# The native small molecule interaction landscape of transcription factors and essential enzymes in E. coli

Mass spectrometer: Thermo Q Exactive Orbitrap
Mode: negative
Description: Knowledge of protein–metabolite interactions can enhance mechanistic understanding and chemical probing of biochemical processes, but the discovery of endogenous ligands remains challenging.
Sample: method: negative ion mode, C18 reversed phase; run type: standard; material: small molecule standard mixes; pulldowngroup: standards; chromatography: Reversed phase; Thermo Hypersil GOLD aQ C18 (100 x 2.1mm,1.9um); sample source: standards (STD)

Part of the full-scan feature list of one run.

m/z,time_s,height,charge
290.095,215,5.0e5,1
354.043,215,1.9e5,-
414.960,215,1.0e5,-
416.957,215,9.8e4,-
369.980,216,2.6e6,1
282.948,216,1.9e5,-
241.144,216,1.8e5,1
273.799,216,1.1e5,-
160.976,216,1.1e5,-
174.955,217,2.1e6,-
311.974,217,2.3e5,-
164.926,217,2.0e5,-
354.896,217,1.7e5,-
218.986,217,1.0e5,-
293.139,218,3.3e5,1
301.144,218,2.9e5,-
355.195,218,1.4e5,1
596.965,219,4.0e6,1
201.112,219,2.4e5,1
228.160,220,3.1e5,1
185.117,220,2.5e5,1
287.093,220,1.2e5,-
345.134,223,1.1e5,1
279.019,224,1.4e5,-
269.045,224,1.2e5,-
296.129,225,4.6e5,1
215.051,226,3.4e5,1
325.144,226,3.3e5,1
364.176,226,1.8e5,1
271.097,226,1.5e5,-
265.148,227,8.2e5,1
271.086,227,4.5e5,1
307.063,227,2.0e5,-
385.079,227,1.7e5,-
255.108,227,1.6e5,-
447.049,227,1.2e5,-
245.092,227,1.2e5,-
459.226,227,1.1e5,-
397.256,227,1.0e5,-
401.043,227,9.0e4,-
255.160,227,8.4e4,-
246.149,228,2.5e7,1
187.133,228,1.2e7,1
297.153,228,2.4e6,1
317.091,228,9.6e5,1
282.126,228,2.3e5,-
313.111,228,1.7e5,-
309.153,228,1.1e5,1
217.144,229,1.6e5,-
288.124,229,9.7e4,-
301.108,230,6.0e5,1
323.186,231,3.2e5,1
199.133,231,1.6e5,1
321.174,231,9.8e4,-
329.139,231,8.6e4,-
283.097,231,8.3e4,-
213.149,232,1.4e6,1
215.128,232,9.2e4,-
305.082,233,8.8e5,1
378.134,233,3.0e5,1
201.149,233,8.0e4,-
242.176,234,2.7e6,1
213.055,234,2.5e5,1
225.149,234,2.4e5,1
326.128,234,1.1e5,-
309.174,234,9.6e4,-
196.061,234,9.4e4,-
279.163,235,1.1e5,-
283.155,235,1.0e5,-
370.166,236,1.3e5,-
323.169,236,1.2e5,1
153.091,238,2.7e5,-
284.129,238,1.1e5,-
441.126,238,8.5e4,1
379.156,238,8.2e4,1
311.169,239,4.9e6,1
299.186,239,3.0e5,1
271.191,239,9.2e4,1
313.145,239,9.0e4,-
357.134,239,8.0e4,-
253.083,240,3.6e5,1
343.155,240,2.7e5,1
208.061,240,1.4e5,-
221.081,240,1.4e5,-
234.981,242,6.6e5,-
392.165,242,5.2e5,1
227.165,242,3.5e5,1
285.113,242,1.8e5,1
163.075,242,8.3e4,-
315.124,243,7.0e5,1
223.028,243,6.7e5,-
323.186,243,3.1e5,1
239.059,243,2.9e5,-
329.175,243,1.1e5,-
224.027,243,1.1e5,-
329.103,244,1.0e5,-
378.134,245,1.3e6,1
297.113,245,2.3e5,1
211.133,245,1.8e5,1
194.081,245,1.7e5,-
269.176,245,1.4e5,1
207.138,246,7.2e5,1
160.934,246,3.5e5,-
243.160,246,2.2e5,1
313.202,246,1.0e5,-
287.186,246,9.6e4,-
311.974,247,9.3e5,-
327.123,247,4.8e5,1
402.006,247,2.5e5,-
215.165,247,2.1e5,1
377.173,247,1.4e5,-
455.142,247,9.1e4,-
341.196,248,1.0e6,1
239.128,248,3.3e5,-
195.138,248,2.1e5,-
208.061,248,1.1e5,-
325.184,249,4.9e6,1
273.113,249,8.9e5,1
283.191,249,3.8e5,1
204.942,249,1.1e5,-
284.129,249,8.1e4,-
293.176,250,7.1e6,1
221.154,250,3.1e6,1
236.105,250,2.6e6,1
220.146,250,6.8e5,-
361.163,250,4.8e5,1
423.133,250,3.6e5,1
192.115,250,3.4e5,-
229.144,250,2.5e5,-
351.134,250,1.8e5,-
177.091,250,1.1e5,-
218.094,250,1.0e5,-
370.165,251,1.2e6,1
179.070,251,2.4e5,-
167.107,251,2.1e5,-
309.170,251,1.6e5,1
273.065,251,1.3e5,-
201.076,251,1.2e5,-
321.113,252,4.3e5,1
282.150,253,1.7e6,1
318.126,253,8.8e4,-
171.102,256,8.3e5,1
339.200,257,2.8e6,1
252.139,258,4.0e5,1
194.081,258,1.3e5,-
297.207,258,1.1e5,1
293.139,258,9.0e4,-
323.186,259,7.0e5,1
263.129,259,2.9e5,1
153.091,259,1.2e5,-
270.207,259,1.2e5,-
391.174,259,8.3e4,-
229.180,260,1.3e5,-
287.129,261,1.3e6,1
307.077,261,3.8e5,1
373.184,262,4.8e6,1
653.301,262,1.2e5,1
253.181,262,1.2e5,1
249.149,262,8.8e4,-
341.196,263,4.9e6,1
377.173,263,3.7e6,1
299.129,263,9.6e5,1
387.202,263,8.9e5,1
209.118,263,4.5e5,-
227.128,263,3.7e5,1
397.107,263,2.6e5,1
404.192,263,1.1e5,-
319.097,263,1.0e5,-
191.107,263,9.0e4,-
255.196,264,1.9e6,1
465.248,264,4.4e5,1
239.067,264,3.9e5,1
241.180,264,1.8e5,-
396.181,264,1.7e5,1
313.238,264,1.3e5,1
289.087,265,4.2e5,1
341.232,265,3.0e5,1
208.097,265,2.3e5,-
217.123,265,1.6e5,-
284.129,265,1.1e5,-
189.091,267,9.4e4,-
157.122,268,3.0e7,1
287.081,268,3.2e6,1
225.110,268,1.1e6,1
399.206,268,9.5e5,1
271.103,268,4.8e5,1
337.236,268,4.5e5,-
277.052,268,4.3e5,1
355.068,268,3.9e5,1
467.193,268,2.7e5,1
417.038,268,2.3e5,1
215.081,268,2.2e5,-
219.027,268,2.1e5,-
262.038,268,1.9e5,-
511.330,268,1.7e5,-
389.178,268,1.7e5,1
383.228,268,1.5e5,-
257.212,268,1.5e5,-
276.022,268,1.4e5,-
263.034,268,1.4e5,-
217.034,268,1.3e5,-
261.041,268,1.2e5,-
321.085,268,1.2e5,-
529.163,268,1.1e5,-
325.124,268,9.2e4,-
455.220,268,9.0e4,-
423.056,268,8.7e4,-
435.238,268,8.6e4,-
321.210,268,8.3e4,-
218.030,269,2.5e5,-
313.078,269,1.1e5,-
457.256,270,3.6e5,1
587.214,270,1.4e5,-
503.249,270,1.1e5,1
519.226,271,4.9e5,1
751.372,271,1.6e5,-
277.144,272,1.7e8,1
577.277,272,3.4e6,1
639.247,272,9.9e5,1
377.069,272,8.2e5,1
871.393,272,7.1e5,1
213.606,272,6.8e5,-
259.086,272,4.1e5,1
877.410,272,3.1e5,1
205.159,272,2.8e5,1
645.264,272,2.4e5,1
243.196,272,2.3e5,-
623.270,272,2.3e5,1
383.168,272,2.1e5,-
406.071,272,1.8e5,-
855.415,272,1.3e5,-
619.348,272,1.2e5,-
329.232,272,1.2e5,-
856.418,272,1.2e5,-
211.589,272,1.1e5,-
417.138,272,9.4e4,-
345.131,273,4.6e6,1
407.101,273,3.4e6,1
335.102,273,2.0e6,1
233.154,273,1.8e6,1
301.144,273,1.6e6,1
475.089,273,8.1e5,1
396.042,273,7.1e5,1
391.124,273,6.4e5,1
397.072,273,4.0e5,1
629.219,273,3.7e5,1
707.234,273,2.8e5,1
203.143,273,2.5e5,-
537.059,273,2.4e5,-
311.222,273,2.4e5,1
362.121,273,2.2e5,-
231.138,273,2.0e5,-
635.235,273,2.0e5,1
543.076,273,1.8e5,1
437.985,273,1.8e5,-
403.016,273,1.7e5,1
459.111,273,1.6e5,-
431.076,273,1.5e5,-
439.982,273,1.5e5,-
638.216,273,1.3e5,-
331.152,273,1.2e5,-
382.171,273,1.1e5,-
939.379,273,1.0e5,-
327.217,273,9.6e4,-
423.074,273,9.3e4,-
411.094,273,8.1e4,-
929.351,273,8.0e4,-
269.212,274,4.5e5,1
413.118,274,2.6e5,1
425.102,274,2.4e5,1
465.060,274,1.8e5,-
327.253,274,1.4e5,-
243.108,274,1.1e5,-
355.248,274,9.8e4,-
403.090,274,8.3e4,-
775.222,274,8.2e4,-
313.144,275,2.0e6,1
219.138,277,1.3e7,1
349.096,277,4.6e5,1
325.238,277,3.8e5,1
287.126,277,3.6e5,1
417.084,277,1.1e5,-
581.242,277,1.1e5,-
519.271,277,1.1e5,-
325.144,278,1.8e6,1
159.938,278,9.7e4,-
271.228,279,1.3e5,1
267.196,281,9.7e4,-
257.175,282,4.2e5,1
473.282,282,2.0e5,1
501.134,283,3.2e5,1
250.063,283,9.9e4,-
171.138,285,1.6e6,1
301.097,285,2.3e5,1
278.915,286,9.2e4,-
339.254,288,8.6e4,1
512.962,290,1.1e5,-
370.129,293,1.0e5,-
269.212,294,5.0e5,1
383.280,295,2.2e5,1
355.285,295,9.9e4,1
165.040,295,9.3e4,-
354.896,295,9.3e4,-
347.170,295,8.3e4,-
297.243,296,1.4e6,1
353.212,296,9.3e4,-
250.145,297,2.8e5,1
381.113,297,1.4e5,-
439.118,297,1.2e5,1
299.223,298,9.2e4,1
271.228,300,3.1e5,1
304.914,301,5.3e5,1
199.170,302,4.7e5,1
357.265,303,8.5e4,-
185.154,304,7.1e5,1
353.270,304,1.1e5,1
315.113,304,8.3e4,-
371.280,306,9.3e4,1
369.301,307,9.0e4,1
311.259,308,3.3e5,1
339.233,308,8.6e4,-
283.228,309,1.4e5,1
285.207,309,1.0e5,1
367.285,310,2.4e5,1
593.161,310,2.2e5,1
313.275,313,1.1e5,1
371.213,317,1.2e5,1
288.936,318,1.2e5,1
214.189,318,8.8e4,-
295.228,320,1.3e5,1
199.170,322,3.1e6,1
329.128,322,2.3e5,1
267.158,324,2.1e5,1
223.028,324,1.7e5,-
297.243,326,8.1e5,1
419.244,326,6.0e5,1
245.191,326,9.5e4,-
299.259,328,5.5e5,1
425.327,329,1.7e5,1
339.290,332,1.2e6,1
479.219,333,1.4e5,-
341.306,334,1.1e5,1
395.316,335,9.8e4,1
164.926,336,2.4e5,-
225.185,336,9.4e4,-
413.327,338,1.2e5,1
296.165,339,8.9e4,-
281.173,341,8.7e4,-
213.185,342,1.1e6,1
299.201,343,5.4e5,1
409.332,343,1.8e5,1
241.217,345,7.6e5,1
353.306,345,2.9e5,1
493.234,346,1.8e5,-
355.322,346,9.7e4,1
505.235,347,9.5e4,1
223.028,349,7.9e4,-
394.102,352,9.3e4,-
242.943,353,3.7e5,1
325.275,356,1.0e5,1
227.201,359,6.1e6,1
295.189,359,4.7e5,1
357.159,359,2.2e5,1
467.374,359,1.7e5,1
285.160,359,1.0e5,-
425.146,359,1.0e5,-
381.337,365,1.1e6,1
383.353,365,9.1e4,1
449.325,365,8.1e4,1
437.363,367,7.9e4,1
310.931,368,1.6e5,-
301.217,368,1.3e5,1
253.217,370,8.0e5,1
455.374,371,1.3e5,-
451.379,374,1.8e5,1
241.217,376,3.3e6,1
309.205,376,2.6e5,1
397.368,376,9.1e4,1
395.353,377,3.2e5,1
279.233,378,6.9e5,1
428.235,378,1.1e5,-
456.236,381,1.1e5,1
267.233,387,2.6e5,1
378.918,387,1.3e5,-
509.420,388,1.6e5,-
222.976,388,8.0e4,-
341.269,391,1.8e5,1
409.368,391,1.1e5,1
453.271,392,2.3e5,-
521.164,392,2.1e5,-
351.220,392,1.9e5,-
385.314,392,1.7e5,-
425.400,392,1.4e5,-
731.399,392,8.2e4,-
255.232,393,9.8e7,1
323.220,393,7.0e6,1
313.191,393,1.7e6,1
391.207,393,9.7e5,1
385.190,393,8.3e5,1
533.454,393,7.7e5,1
